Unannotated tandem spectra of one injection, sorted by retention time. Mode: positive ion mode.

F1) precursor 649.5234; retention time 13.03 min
201.094 7
203.058 6
269.148 20
270.163 7
287.150 40
288.156 16
327.205 100
328.211 33
487.325 32
488.314 23
631.380 17
632.339 20

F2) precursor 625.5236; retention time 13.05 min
263.134 6
327.226 54
328.205 20
339.244 25
463.331 100
464.313 80
607.424 5
608.314 4

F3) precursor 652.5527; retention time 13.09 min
157.099 11
169.111 17
171.020 14
183.098 16
185.028 15
199.077 12
201.053 14
269.106 11
328.188 12
341.249 100
342.261 17
366.253 26
367.295 11
490.391 16

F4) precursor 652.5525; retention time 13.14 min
157.033 13
169.055 17
171.014 17
181.114 14
185.130 16
197.071 14
199.036 13
209.176 13
211.072 14
328.218 17
341.273 100
342.285 19
366.269 31
490.276 20

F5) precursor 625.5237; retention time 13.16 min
263.152 6
327.208 51
328.198 23
339.242 17
463.328 100
464.348 82
607.355 4
608.361 5

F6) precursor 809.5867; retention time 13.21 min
183.989 100
184.979 22
186.068 11

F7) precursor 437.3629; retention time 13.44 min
107.058 6
108.966 17
120.963 23
122.998 15
126.937 44
135.005 27
137.034 9
149.050 16
163.112 7
201.048 14
219.151 28
237.119 100
293.132 8
363.358 8

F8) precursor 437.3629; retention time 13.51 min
107.050 7
108.983 16
120.967 20
123.085 14
126.957 45
134.994 26
137.018 8
149.040 16
163.069 8
201.034 14
219.090 31
237.111 100
293.169 10
363.225 9

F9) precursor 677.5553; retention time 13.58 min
283.192 10
287.223 19
288.284 13
327.293 9
351.221 10
355.263 22
356.157 34
488.339 19
511.455 9
516.403 10
533.368 100
536.475 49
659.510 15
660.489 28

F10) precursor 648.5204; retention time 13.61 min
201.092 7
203.069 7
269.163 21
287.169 41
327.173 100
487.284 45
631.298 30

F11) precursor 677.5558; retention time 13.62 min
255.175 11
283.248 12
287.083 20
288.055 16
328.373 11
349.277 13
351.143 19
355.330 42
356.347 29
516.520 27
533.442 100
536.540 32
631.620 24
660.495 62

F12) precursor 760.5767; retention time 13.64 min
183.957 100
184.967 27
185.970 11

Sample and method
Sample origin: Mus musculus
MS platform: LTQ-FT Thermo Scientific
This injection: method: phospholipid positive mode LC-MS, FT-ICR; treatment: fed normal chow diet; material: hepatocyte lipid droplets; genotype: wild type
Title: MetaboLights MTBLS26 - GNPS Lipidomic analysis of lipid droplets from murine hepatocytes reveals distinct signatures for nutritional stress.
